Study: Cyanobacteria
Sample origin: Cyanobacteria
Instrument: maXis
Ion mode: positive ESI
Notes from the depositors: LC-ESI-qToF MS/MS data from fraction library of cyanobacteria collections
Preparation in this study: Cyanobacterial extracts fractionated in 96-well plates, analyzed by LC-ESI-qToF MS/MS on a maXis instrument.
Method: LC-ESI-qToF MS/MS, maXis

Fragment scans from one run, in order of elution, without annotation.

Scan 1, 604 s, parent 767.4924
122.1004	22.3
177.0484	23.8
201.0783	22.8
226.9530	56.3
234.1195	22.3
238.9081	23.3
288.9246	33.5
305.2608	23.8
308.8846	38.8
321.1170	25.2
361.2151	21.8
376.3316	20.4
377.2966	30.6
379.9107	21.8
413.2666	100.0
425.7144	25.2
442.1654	20.4
449.2076	21.8
489.3833	22.8
495.0620	20.9
498.8968	58.2
511.2938	75.7
512.2955	20.9
582.4081	25.7
605.4438	24.3
763.5155	29.6
765.4329	20.9
765.5158	56.3

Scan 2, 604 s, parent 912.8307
102.9471	2.2
299.1747	2.8
319.2081	2.4
320.8616	2.7
343.2750	2.5
367.2089	2.9
407.0577	2.4
413.2673	3.2
414.2590	3.1
432.2028	2.9
442.8856	2.7
456.8437	2.5
468.3996	4.4
513.8016	2.3
519.3098	3.4
520.2991	3.6
522.5964	100.0
523.3726	2.3
523.5998	42.4
524.6016	12.5
526.8297	2.3
527.2866	2.7
630.8462	2.2
710.9227	2.5
723.6037	2.3
734.6533	2.3
783.5145	2.5
909.6531	3.0

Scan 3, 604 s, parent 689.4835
216.1480	56.3
226.9494	49.4
227.9511	54.0
229.0733	58.6
250.8786	52.9
270.8933	48.3
285.8150	57.5
294.9466	54.0
296.9411	48.3
298.3456	59.8
298.8718	49.4
303.1606	94.3
319.2295	60.9
323.1174	73.6
326.3202	63.2
335.1810	62.1
349.4051	58.6
355.9912	50.6
402.2452	49.4
413.2712	100.0
425.2177	50.6
485.8234	62.1
660.6187	51.8
668.2990	50.6
669.4417	48.3
674.3377	56.3
684.0634	60.9
686.6843	49.4

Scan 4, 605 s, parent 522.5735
114.0943	10.2
135.0577	9.9
149.0228	9.7
220.9263	9.9
229.1637	12.2
230.2044	10.8
245.1209	10.4
269.3102	9.9
270.3177	29.4
298.1462	14.0
329.9725	11.5
366.0999	12.4
375.2311	10.2
380.8773	10.6
400.3239	10.8
401.3476	10.6
413.2621	100.0
414.2804	29.8
416.2567	15.1
433.8388	10.4
445.2973	9.9
453.4953	10.4
465.3333	11.1
478.4421	11.1
478.9167	10.6
480.9617	10.4
510.2377	11.5
520.6004	13.3

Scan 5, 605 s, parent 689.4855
134.0949	48.8
177.1147	61.0
183.0869	57.3
184.8889	57.3
197.0934	53.6
208.0410	54.9
226.9519	76.8
228.9469	70.7
251.0962	56.1
252.8799	51.2
294.9437	86.6
296.9377	58.5
297.2465	54.9
301.0711	54.9
301.1505	53.6
353.2028	63.4
396.1808	64.7
401.2639	53.6
421.1234	54.9
438.0526	53.6
475.2129	62.2
494.4687	51.2
588.2491	53.6
640.3298	61.0
670.4464	65.9
673.5317	51.2
686.4103	53.6
687.4477	100.0

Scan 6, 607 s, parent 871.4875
156.2045	2.2
182.2128	2.2
243.0779	2.2
251.0017	2.5
293.1328	2.3
301.1416	10.9
339.1281	2.7
412.8972	2.8
413.1400	2.3
413.2672	100.0
414.2722	34.7
415.2724	7.6
427.2905	2.3
430.9170	2.3
454.3138	2.3
463.3434	2.6
467.3062	2.7
468.0767	2.2
479.3090	2.5
480.5490	3.7
481.2514	11.0
481.5576	4.3
482.2554	2.7
483.2600	3.3
483.3388	2.2
599.8723	2.6
697.3235	2.5
803.5443	2.4

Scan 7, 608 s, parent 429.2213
145.9798	3.6
155.8366	4.7
158.9623	13.4
159.9682	3.4
173.1350	3.0
204.9722	3.1
221.1543	3.4
222.9991	5.5
223.1091	3.6
226.9515	27.3
227.9601	3.5
237.1811	3.1
261.2130	3.5
301.1471	7.1
316.1256	4.1
321.1671	3.1
339.3078	3.0
361.3326	3.3
362.9252	3.1
382.2149	3.0
397.2553	3.9
398.2556	3.1
412.3488	3.3
415.3438	3.1
426.2980	3.7
426.3334	5.2
427.2820	100.0
427.3600	8.2

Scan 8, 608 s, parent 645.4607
139.0796	77.7
149.0301	92.6
150.0231	79.6
209.1593	74.1
212.1086	77.7
226.0860	74.1
235.0982	79.6
238.9776	90.7
269.9541	70.4
312.8748	72.2
318.1353	96.3
342.2840	98.1
359.1642	79.6
369.1568	74.1
374.8767	88.8
382.7988	100.0
391.2523	83.3
413.2666	83.3
414.2584	83.3
426.3104	75.9
428.3593	74.1
498.2025	87.0
498.3447	77.7
624.4044	94.4
633.0580	81.5
642.0891	85.2
642.3876	81.5
642.4355	79.6

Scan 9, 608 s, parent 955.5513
116.0715	51.1
158.9654	47.9
213.0837	48.9
217.0709	43.6
226.9500	73.4
238.9130	50.0
263.9479	45.7
301.1299	46.8
321.1313	42.6
327.0974	43.6
328.8817	46.8
362.9233	63.8
405.1327	47.9
413.2766	100.0
431.9192	55.3
466.7644	45.7
549.3407	46.8
561.5554	58.5
562.3102	46.8
562.3857	43.6
565.3870	47.9
569.4357	47.9
605.8900	58.5
622.0690	43.6
625.4542	59.6
659.3600	75.5
702.3679	45.7
891.6793	47.9

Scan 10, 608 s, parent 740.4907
154.0948	56.1
161.0980	44.0
162.8813	45.1
200.9543	49.5
226.9547	45.1
245.0712	50.6
253.1062	44.0
284.9578	44.0
288.2362	47.3
288.9327	56.1
311.2785	50.6
322.8958	46.2
325.2534	51.6
362.9385	48.4
413.2640	69.2
414.2780	100.0
415.2657	49.5
427.2853	79.1
430.2770	58.2
505.1703	48.4
506.3968	49.5
564.4969	85.7
565.4879	47.3
590.4817	47.3
631.3734	49.5
631.4266	54.9
632.4523	50.6
654.9529	54.9

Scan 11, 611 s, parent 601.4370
129.0514	38.4
132.9926	36.0
134.1013	35.2
146.1232	41.6
213.1380	100.0
213.1641	42.4
224.2095	32.0
226.9496	70.4
261.1378	38.4
264.1343	32.8
272.2009	46.4
285.2186	40.8
314.8727	34.4
329.1185	36.8
331.2161	34.4
333.2113	34.4
358.8873	36.0
373.8777	32.0
411.2875	34.4
443.3196	31.2
451.4275	34.4
504.8461	36.0
523.2977	36.0
536.7784	40.0
556.3025	34.4
598.4180	44.0
599.4339	55.2
599.8698	76.8

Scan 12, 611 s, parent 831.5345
153.0902	5.0
218.1034	5.0
226.9535	5.0
265.1640	6.2
268.1704	5.6
285.0980	5.2
301.1336	6.1
354.2682	10.1
413.2658	12.5
414.2714	9.9
427.2805	100.0
428.2831	25.1
429.2369	13.8
429.2885	14.3
430.2387	15.7
430.2967	5.5
434.3015	5.2
441.3342	8.1
443.2468	10.0
443.3138	5.2
444.3556	6.0
445.2540	5.2
445.3051	6.0
626.8490	5.9
651.4605	5.2
691.8967	5.7
767.5323	6.0
829.4769	14.4

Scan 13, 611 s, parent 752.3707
158.9614	14.5
165.1303	7.5
188.0601	9.3
226.9554	12.5
237.1555	8.9
313.0952	9.3
320.8626	8.2
362.9211	16.2
365.1364	8.9
365.2726	8.2
393.0676	9.3
413.2633	18.9
414.2694	13.4
437.2848	9.8
500.0724	8.9
510.4793	7.9
576.4651	7.7
632.8600	9.6
683.9827	7.7
684.4929	13.0
689.5167	8.9
709.3754	100.0
710.3772	54.1
711.3784	66.9
712.3793	15.5
713.3738	9.1
749.5114	11.4
750.5039	10.9

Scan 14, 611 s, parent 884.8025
116.0774	7.2
171.0689	5.8
226.9520	20.1
243.9342	5.5
276.1524	5.5
288.9146	5.8
325.0151	7.0
331.2560	6.9
349.9397	5.9
362.9253	8.8
408.3744	6.6
413.2613	10.0
414.2588	6.1
415.2770	8.2
427.2800	6.9
430.9042	10.5
459.4553	6.4
494.5636	100.0
495.2951	16.5
495.5686	39.7
496.3063	10.8
496.5714	13.2
497.0105	6.2
497.3062	11.6
755.4190	8.1
798.0550	5.9
880.8087	5.8
881.5695	8.8

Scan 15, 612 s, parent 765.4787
153.0829	35.9
226.9526	100.0
232.0737	35.9
242.9220	39.8
259.1445	40.6
307.1685	39.1
362.9289	42.2
373.2586	40.6
430.9734	37.5
437.2601	50.0
457.2654	39.1
471.8332	34.4
486.5109	37.5
492.8840	43.0
497.3058	88.3
498.3119	34.4
498.8952	64.0
509.2697	74.2
511.2887	79.7
522.5972	49.2
523.5987	34.4
549.5067	35.2
550.8605	41.4
573.8879	36.7
610.2099	37.5
651.6235	34.4
749.0546	39.1
763.5253	37.5

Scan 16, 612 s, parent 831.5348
131.0876	8.7
226.9504	14.2
257.7175	9.0
339.7393	8.8
351.1548	12.7
357.0499	7.1
413.2665	26.4
427.2828	100.0
427.8060	7.3
428.2869	23.5
429.2378	20.9
430.2448	9.7
439.3189	8.3
443.2566	16.5
443.3180	8.7
444.1962	8.0
445.2511	11.7
558.7034	7.7
604.8577	7.1
676.2752	8.8
760.8615	7.4
764.1976	7.4
765.5328	15.8
766.5068	9.4
767.5041	8.5
787.0565	8.3
810.4564	7.0
829.5131	14.8

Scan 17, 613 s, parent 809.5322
190.0154	8.1
214.1183	6.7
226.9519	12.1
253.1591	8.0
302.1467	11.0
327.2463	7.5
347.3015	7.1
413.2641	56.4
414.2708	90.4
415.2727	100.0
416.2771	22.9
419.3118	15.2
421.3165	11.0
421.3672	7.2
421.4040	7.1
440.8718	7.1
494.9099	7.4
522.5881	7.5
582.2719	8.0
628.7464	7.5
658.8019	6.9
678.6116	9.7
741.3882	7.1
744.4967	7.5
763.3560	7.1
787.4698	7.1
807.4730	7.7
807.5178	11.3

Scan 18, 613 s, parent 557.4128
113.9052	34.1
133.0862	33.3
179.0643	34.8
216.1452	41.7
218.9251	43.2
288.9200	29.5
318.2843	31.1
352.8952	30.3
413.2622	82.6
414.2673	47.7
423.9055	31.8
433.2752	31.8
442.7307	32.6
487.3582	31.1
489.2719	30.3
497.3454	30.3
502.8422	30.3
516.2828	34.1
516.4609	48.5
522.3169	34.1
524.9949	31.8
536.5039	39.4
540.4019	34.8
554.3246	67.4
554.3604	100.0
554.8828	44.7
555.3576	31.8
555.8404	36.4

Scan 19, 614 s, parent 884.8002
158.9691	16.2
224.8814	8.4
261.1839	8.4
262.8754	7.5
271.2047	10.3
298.3525	7.8
301.1437	8.4
413.2650	22.6
414.7759	8.9
428.2974	9.1
439.1490	7.5
455.2263	8.9
480.5691	7.5
482.3072	7.1
490.3506	7.7
492.3155	8.2
494.5639	100.0
495.3035	11.7
495.5647	29.4
496.2939	10.3
496.3427	8.7
496.5709	14.4
499.9009	8.0
500.3624	7.8
510.2873	8.5
567.9025	7.8
613.0521	8.9
691.4075	8.9

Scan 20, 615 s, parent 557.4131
171.0666	34.0
200.9482	31.3
210.1214	29.9
226.9601	29.2
264.1284	30.6
284.9302	28.6
288.9219	33.3
289.2231	30.6
296.1866	29.2
309.2059	29.9
313.1523	28.6
345.2612	30.6
352.8909	32.0
356.9263	29.9
358.7410	31.3
372.6941	30.6
413.2686	30.6
428.2828	38.8
429.3187	28.6
439.4485	33.3
442.8764	32.0
479.0117	43.5
488.3967	31.3
553.7754	35.4
554.2205	29.2
554.3696	36.7
554.5421	39.5
555.3478	100.0

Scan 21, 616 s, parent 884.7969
158.9625	7.3
226.9491	13.6
294.9418	7.5
320.8633	9.0
347.4170	7.3
362.9256	11.6
413.2684	20.0
414.2686	8.6
427.2710	8.1
430.9109	17.1
479.3114	17.4
485.3557	9.2
494.4913	8.1
494.5646	98.1
495.3065	10.5
495.5682	100.0
496.3152	7.5
496.3715	7.5
496.5724	10.6
497.3206	9.4
499.1793	9.0
507.2963	8.1
549.2509	8.4
579.4377	7.5
608.8742	7.5
609.2770	8.4
782.5190	7.7
795.3376	7.5

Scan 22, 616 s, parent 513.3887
106.9514	5.9
122.1014	9.8
205.0943	5.9
207.0944	10.0
226.9522	17.1
251.1936	5.9
257.1367	6.1
273.1909	6.5
275.2739	7.0
281.7877	6.3
283.1625	6.0
301.1412	8.6
308.8845	6.7
336.8108	7.2
373.8208	7.2
413.2682	100.0
414.2701	15.2
415.2746	7.2
471.7868	8.8
492.4695	6.3
494.2380	5.9
498.2661	6.1
501.0087	6.0
509.8863	8.3
510.3472	6.3
510.5994	10.2
511.3191	8.0
511.8184	10.1

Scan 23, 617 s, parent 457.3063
111.1120	8.4
119.0797	6.3
184.1952	6.0
189.0074	8.6
226.9480	5.8
273.1807	11.9
274.1194	6.6
283.1190	8.4
302.1560	7.0
359.2992	6.4
363.3246	6.3
365.2758	6.0
376.7357	7.3
387.2430	6.3
388.8365	6.9
393.2911	6.7
394.2888	6.3
411.8335	6.0
413.0461	6.0
413.2681	100.0
414.1593	6.1
414.2692	53.1
414.3618	11.3
415.2715	13.0
417.3206	6.9
418.3703	6.4
439.3234	6.3
455.3444	9.0

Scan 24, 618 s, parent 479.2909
168.9805	15.6
173.0958	16.2
201.0927	14.3
220.1019	11.4
222.9844	12.0
224.0735	14.9
235.0587	15.6
242.2845	12.7
273.1850	13.0
273.3034	14.3
302.1395	12.7
309.2838	14.6
329.1562	11.7
345.9060	12.7
347.1175	11.7
352.1977	13.6
353.0797	14.9
413.2665	100.0
414.2756	46.8
441.3460	12.0
454.3014	13.0
459.7904	16.6
462.4488	14.9
476.4289	8.1
477.3073	14.0
477.4418	12.7

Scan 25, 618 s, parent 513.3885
95.0880	14.8
178.0246	14.8
180.8935	15.8
226.9552	15.5
242.9230	14.1
243.9478	16.1
252.8656	14.1
268.2989	13.8
268.9643	13.5
286.8560	13.2
296.8650	15.8
301.1439	15.1
306.8997	20.1
318.7952	39.5
363.7923	14.5
397.3809	15.5
403.4201	15.8
413.2661	100.0
414.2671	24.7
417.1266	16.8
429.3735	15.5
454.2717	13.5
471.8049	14.8
497.3946	13.5
510.3553	13.5
510.5989	19.7
511.2683	14.5
511.3298	34.5

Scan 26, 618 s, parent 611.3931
139.1102	45.4
174.1527	43.5
182.1108	51.8
188.0554	41.7
238.0525	38.0
264.2747	34.3
279.1917	53.7
301.1198	36.1
319.2227	39.8
321.2029	35.2
336.9218	38.0
338.9854	39.8
342.2142	38.9
342.9030	40.8
413.2637	40.8
414.2919	48.2
431.3472	38.9
451.0746	41.7
479.3167	100.0
479.3604	48.2
490.4720	39.8
567.3340	35.2
569.3268	35.2
600.4286	56.5
608.3415	43.5
608.4438	53.7
609.3648	36.1
609.4637	38.0

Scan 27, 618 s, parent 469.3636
106.0766	11.1
128.0951	15.6
138.0395	14.0
202.0959	11.4
242.2844	15.2
284.8235	17.8
299.1612	13.0
319.0485	11.1
353.9666	12.4
356.1268	15.9
406.2514	18.1
416.7893	12.7
423.3610	11.7
427.2815	66.0
428.2866	34.6
429.2881	10.8
436.5048	13.3
466.5321	100.0
466.8033	11.1
467.1259	15.9
467.1689	12.4
467.2464	11.1
467.3514	13.6
467.5401	81.0
467.7972	16.5

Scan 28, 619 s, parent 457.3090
105.9824	4.9
161.1334	4.6
175.1101	6.0
199.1131	6.8
231.1720	5.2
245.2022	6.2
255.2673	5.4
273.1900	14.6
274.2000	5.5
283.1666	5.0
302.2156	6.8
320.8700	5.2
331.2395	5.6
357.2884	4.7
361.2512	5.4
366.3021	4.7
374.7421	5.1
375.2778	4.9
393.2855	7.4
410.3536	6.1
411.3097	4.5
413.2674	100.0
414.2697	51.2
415.2707	13.9
419.2960	6.4
419.3572	6.1
455.3201	6.4
455.3753	6.7

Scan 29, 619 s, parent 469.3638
125.1298	16.9
181.0272	17.3
200.9542	21.4
228.2307	18.0
229.1668	15.0
242.2935	17.7
264.9272	14.7
265.9629	17.7
271.1555	13.9
274.1132	20.7
303.2230	19.2
319.2509	17.3
345.2101	13.9
381.1920	14.7
421.3522	18.0
427.2841	57.5
428.2865	50.4
430.3264	18.0
431.2310	15.4
462.5126	15.4
465.4837	14.3
466.3226	39.5
466.5313	100.0
466.6782	14.3
466.8260	28.6
467.3038	16.5
467.5439	72.6
467.7903	19.5

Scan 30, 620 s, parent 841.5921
139.1124	6.0
147.1167	7.7
158.9669	6.7
171.0045	7.1
219.2168	8.0
226.9505	16.8
227.9541	10.4
301.1429	10.1
302.1392	6.1
308.1749	5.9
412.9579	6.1
413.2672	100.0
414.2687	32.4
414.3261	5.9
415.2733	21.6
427.2717	6.1
430.9139	10.1
431.2682	5.9
441.2996	6.4
452.3549	15.9
488.8112	6.4
492.9784	6.4
498.8965	6.3
566.8879	8.1
567.8805	9.7
624.8468	6.0
772.5031	6.8
776.9904	7.5

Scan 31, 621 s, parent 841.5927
198.0498	6.5
220.9407	5.5
226.9525	20.2
227.9509	5.8
229.9836	5.8
301.1419	10.2
303.2432	6.4
349.2446	5.5
362.9311	8.3
382.8213	6.4
388.8576	5.9
413.2661	100.0
414.2687	18.9
415.2831	9.9
427.0659	6.1
427.2787	8.6
430.9200	15.3
447.3274	9.1
448.3931	5.9
449.2701	5.5
452.3508	5.6
475.5332	6.6
482.8046	5.8
510.8665	5.6
566.8875	16.7
623.8311	5.5
639.4777	6.9
702.8590	13.0

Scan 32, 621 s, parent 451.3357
171.0172	7.9
174.0603	7.2
185.1391	6.5
195.1197	6.8
240.1600	6.7
240.9626	7.5
245.1111	7.5
259.0167	8.6
262.1622	8.1
273.2895	8.8
301.1534	6.1
305.1421	7.9
306.1477	7.4
307.2456	6.1
319.1400	6.5
381.3001	7.4
382.8524	10.2
387.2305	7.4
413.2038	6.1
413.2629	100.0
413.3353	6.0
413.3819	12.5
414.2726	26.1
429.3269	7.4
432.2972	6.5
434.4144	6.3
448.2636	14.6

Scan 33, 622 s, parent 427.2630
107.0853	2.9
143.0888	3.7
156.9614	3.2
157.1136	2.9
158.9400	3.3
184.8902	3.3
226.9526	27.1
227.9239	3.4
233.2339	2.8
253.1977	2.8
267.1910	2.7
288.9271	3.0
294.9379	2.9
299.2191	2.9
311.2921	2.8
338.2962	3.2
343.2047	3.5
348.7169	2.9
366.3281	3.0
385.1812	2.9
411.3659	7.4
417.2681	3.3
424.4897	3.1
424.7086	2.8
424.7783	3.3
425.2902	7.0
425.3593	100.0
425.5038	3.0

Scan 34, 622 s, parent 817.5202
103.1390	7.8
189.0158	8.0
226.9515	17.4
231.0959	6.9
244.8434	7.0
301.1422	10.1
302.1705	8.6
312.9765	8.3
315.1881	7.7
325.0484	7.7
330.9636	6.9
339.0544	9.3
409.2971	6.7
413.2672	90.4
414.2695	39.9
414.3360	8.1
415.2745	14.5
425.3607	18.1
427.2834	100.0
428.2885	54.2
429.2436	35.1
635.3177	6.9
682.4293	8.0
749.5357	8.0
750.2497	8.0
797.6582	7.2
814.6338	9.3
815.5125	12.0

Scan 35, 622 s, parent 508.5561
105.0641	23.5
125.0184	30.9
167.0376	23.5
190.8976	28.4
226.9508	30.2
256.2649	33.3
257.2646	38.3
263.0591	31.5
268.3146	22.8
279.1646	25.9
288.1852	27.2
307.9231	29.0
326.1761	24.7
330.0771	27.8
344.7144	23.5
353.8574	24.1
354.3929	25.9
363.9549	29.6
391.8977	27.8
405.2123	29.0
413.2654	100.0
414.2644	57.4
419.8456	25.3
450.8666	25.9
465.7667	24.7
466.2908	24.7
495.6684	24.7
505.3299	26.5

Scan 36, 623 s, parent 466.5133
158.9663	71.9
189.1088	26.7
193.9595	40.0
198.1088	40.7
231.7711	48.9
239.2420	25.9
242.2498	32.6
260.9489	26.7
268.2918	34.8
306.0679	25.9
310.7446	25.9
333.1324	40.7
396.1963	28.2
400.8171	26.7
406.3068	34.1
410.2762	34.8
426.3551	17.8
427.2781	100.0
428.2908	52.6
448.3387	38.5
463.2980	23.7
463.4072	32.6
464.3365	26.7
464.4120	25.9
464.4746	35.6

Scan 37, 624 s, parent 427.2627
122.0980	6.3
134.0324	5.7
158.9644	22.0
215.1393	9.5
221.2248	6.3
226.9520	100.0
233.1669	6.4
251.7648	6.0
258.0918	6.1
294.8522	5.7
301.1411	5.9
315.1512	9.2
337.7177	5.3
347.8066	5.6
357.1382	5.3
362.9210	16.9
385.3098	6.4
386.3458	6.0
395.8197	8.8
405.3001	5.6
412.2819	8.7
421.7682	5.9
424.4841	10.0
424.7903	6.7
424.9051	7.6
425.3054	11.3
425.3589	79.8
425.4881	9.6

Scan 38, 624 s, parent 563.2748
90.9778	38.5
109.0633	34.3
158.9700	28.7
184.8873	32.2
202.0925	32.9
220.9377	35.7
226.9539	100.0
291.1964	34.3
308.2477	30.8
342.2721	30.8
349.1032	32.2
353.8009	30.8
362.9290	67.8
403.1912	28.7
425.2990	28.7
428.8075	31.5
430.9120	51.8
434.2159	32.2
435.2519	41.3
436.2512	57.4
447.2526	41.3
535.2675	46.2
535.2961	90.9
537.2982	37.8
548.4069	31.5
556.8005	30.8
560.5216	39.9
561.4041	52.5

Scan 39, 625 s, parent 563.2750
158.9654	38.4
226.9540	100.0
271.2531	12.8
294.9423	39.1
295.9397	11.6
324.7392	11.6
362.9255	41.2
413.2734	19.4
427.2767	18.7
428.2872	13.7
430.9138	37.4
435.2495	20.4
447.2200	14.7
461.2328	14.7
462.1133	13.0
481.7682	14.9
482.3407	15.6
492.3958	17.5
493.4013	11.8
498.9197	12.8
534.2552	23.7
535.2657	26.3
536.2823	15.2
559.3787	18.0
560.3787	20.8
561.3152	14.7
561.4288	13.7
561.4424	16.4

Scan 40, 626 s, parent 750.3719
137.0446	9.7
153.9757	8.1
158.9570	9.0
188.0562	23.0
226.9534	28.5
245.9717	9.0
280.8426	7.7
293.0842	7.4
294.9387	9.7
295.9465	8.3
342.7654	9.8
343.0602	9.0
357.1929	7.9
387.9119	8.4
402.1883	8.1
413.2713	26.9
413.3289	9.8
414.2666	7.9
495.2998	8.6
709.3793	100.0
709.6159	9.3
709.9712	9.7
710.0151	9.7
710.3828	31.6
711.3787	42.4
712.2906	9.0
712.3779	28.1
746.8334	8.1

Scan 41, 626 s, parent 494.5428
158.9766	7.7
207.0918	7.2
226.9528	28.8
242.2158	8.0
242.2832	12.9
245.1489	7.2
260.2454	8.3
270.2441	35.9
271.2472	16.5
288.9312	9.9
332.3484	6.7
358.7642	7.4
359.1828	7.2
362.9294	13.6
371.1708	6.9
381.2995	7.0
394.3210	6.9
397.2987	7.7
397.3741	7.0
413.2688	10.9
414.2778	7.0
427.2835	14.6
440.3717	7.4
451.7591	7.0
460.2722	8.1
465.7799	7.3
492.3457	6.6
492.4054	100.0

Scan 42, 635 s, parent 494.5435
140.0766	16.6
158.9626	20.6
184.8822	18.4
226.9066	16.6
226.9507	100.0
243.2175	17.5
243.2858	22.4
255.9289	24.2
259.7865	18.8
304.8193	16.6
353.1579	23.3
356.9231	17.5
362.9429	17.5
367.6667	16.1
388.8465	22.4
413.8521	20.2
447.3577	18.8
451.3574	17.9
453.3130	16.6
465.7831	20.6
466.8119	20.2
466.9276	22.4
469.3520	17.9
477.2978	20.2
483.8381	18.8
491.3005	17.9
491.8080	20.2
492.3403	17.5

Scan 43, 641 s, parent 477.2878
134.0972	24.6
177.1147	20.7
177.1677	19.2
196.9894	24.1
226.0799	20.2
226.9495	33.0
227.9572	26.6
274.1297	23.1
274.1594	26.6
331.2646	22.7
337.1536	60.1
371.1646	27.6
371.2438	23.6
397.1243	25.6
411.3982	20.2
428.2851	23.1
434.7390	20.2
441.3331	22.7
456.8415	24.1
457.3564	19.7
459.2695	22.7
461.3320	23.1
474.3151	37.9
474.3663	23.1
474.4714	25.1
474.8131	21.2
475.3303	100.0
475.3821	39.9

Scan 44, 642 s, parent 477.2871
90.9834	37.5
93.8708	36.7
159.0803	31.2
165.0931	46.9
165.1724	32.0
185.8817	31.2
186.1314	32.8
187.1157	31.2
196.9923	32.0
207.1257	35.9
235.1310	54.7
240.2462	31.2
242.9262	37.5
270.9680	34.4
281.0561	36.7
295.2280	50.8
337.1549	35.2
341.1643	33.6
358.3073	32.0
362.8653	32.0
413.2844	46.9
439.3396	34.4
455.0764	32.8
474.2973	51.5
474.3576	35.9
475.3249	100.0
475.3735	72.6
475.4091	34.4

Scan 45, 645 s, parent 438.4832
113.0971	46.0
166.9963	32.7
175.0148	41.6
177.0587	46.9
179.1066	33.6
184.8819	35.4
202.0953	35.4
204.1348	76.1
206.1131	43.4
207.0228	46.0
208.9949	33.6
215.1055	60.2
242.2846	100.0
243.2948	34.5
253.1278	42.5
254.8661	42.5
334.1756	37.2
352.7198	39.8
354.8650	46.0
365.1516	38.9
371.1606	38.1
383.7136	51.3
423.3885	34.5
426.6547	38.1
431.0278	35.4
435.3724	71.7
436.3558	33.6
436.7781	33.6

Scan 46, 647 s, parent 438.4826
149.0204	52.8
163.1755	50.6
168.0961	58.4
193.0840	53.9
215.0914	45.0
226.9478	48.3
229.7358	57.3
233.1193	46.1
242.2833	100.0
244.0338	45.0
262.9680	57.3
269.0088	50.6
301.7637	49.4
309.1354	49.4
321.8510	80.9
328.2671	46.1
332.0499	58.4
336.6646	47.2
338.3319	52.8
371.1569	98.9
373.1124	49.4
395.3242	57.3
397.3609	86.5
404.2743	50.6
435.3382	61.8
435.3684	46.1
435.8627	45.0
436.3535	83.2

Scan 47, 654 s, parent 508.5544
142.0687	7.7
174.9405	8.4
226.9494	7.0
234.8803	7.2
251.1212	10.5
256.2621	11.5
257.2689	15.2
257.3114	7.4
265.8253	8.9
270.3016	8.2
271.3197	7.5
284.2932	15.6
286.3051	7.9
308.9075	7.7
350.4272	7.9
355.8017	7.9
371.1609	11.2
430.4934	8.4
441.2802	8.4
466.3620	7.4
470.1348	7.7
470.3506	7.0
474.2825	7.7
499.8315	7.2
505.9417	7.7
506.3194	8.0
506.5527	14.9
508.5532	100.0

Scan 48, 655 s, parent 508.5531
129.9620	40.0
165.0623	47.3
220.0802	47.3
226.9553	63.6
251.1253	62.7
256.2611	80.0
257.2612	41.8
271.1840	59.1
304.9781	42.7
306.8817	43.6
321.1301	40.0
333.1424	42.7
352.1325	41.8
359.2985	40.0
367.7761	41.8
371.0967	43.6
371.1626	100.0
394.4185	56.4
408.3865	41.8
442.8714	63.6
447.3855	47.3
466.3224	41.8
472.7586	44.5
484.7957	46.4
489.7993	59.1
496.7356	41.8
506.3290	71.8
506.4687	71.8

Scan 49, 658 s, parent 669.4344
158.9616	39.2
174.1600	41.7
226.9509	100.0
227.9521	32.5
274.1916	33.3
284.8561	38.3
292.1922	39.2
362.9316	70.8
368.2232	35.0
393.8973	39.2
406.0013	33.3
412.2089	34.2
430.3954	40.0
430.9073	34.2
488.1808	45.0
497.3707	40.8
498.9098	64.1
520.3432	40.8
530.8379	37.5
537.7433	37.5
604.5742	34.2
619.7808	43.3
625.5320	36.7
630.3399	35.8
632.4003	41.7
653.4797	40.8
665.5732	40.8
667.4047	36.7

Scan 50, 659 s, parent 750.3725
165.1622	9.2
193.0898	7.4
226.9581	17.0
231.1077	8.8
239.1308	9.2
298.1867	7.8
313.2753	9.9
379.9137	7.4
391.1016	8.5
423.2039	7.8
464.7699	8.1
468.2778	8.1
480.2973	7.9
493.3396	8.7
497.9523	7.9
524.8203	10.8
694.3273	8.1
695.3432	10.5
709.3849	100.0
710.3848	33.6
711.3772	40.1
711.9084	8.5
712.3783	21.7
713.3828	14.8
746.8419	22.7
747.4925	11.2
747.8480	23.6
748.8470	11.9

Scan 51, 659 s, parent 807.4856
177.1725	4.9
199.0565	8.6
226.9508	10.1
243.0788	8.1
268.9666	5.1
301.0911	7.6
333.8697	5.9
362.9330	6.0
373.1050	6.6
377.2701	6.1
385.1787	6.2
425.1800	7.4
439.2562	5.2
497.1939	5.2
497.3037	16.7
498.3106	5.2
498.3477	5.5
511.2911	10.2
569.3311	8.8
609.3060	5.1
611.3909	7.4
631.5023	6.3
639.4154	8.2
655.3993	6.1
669.4152	6.3
681.4189	100.0
682.4188	21.9
793.5536	12.4
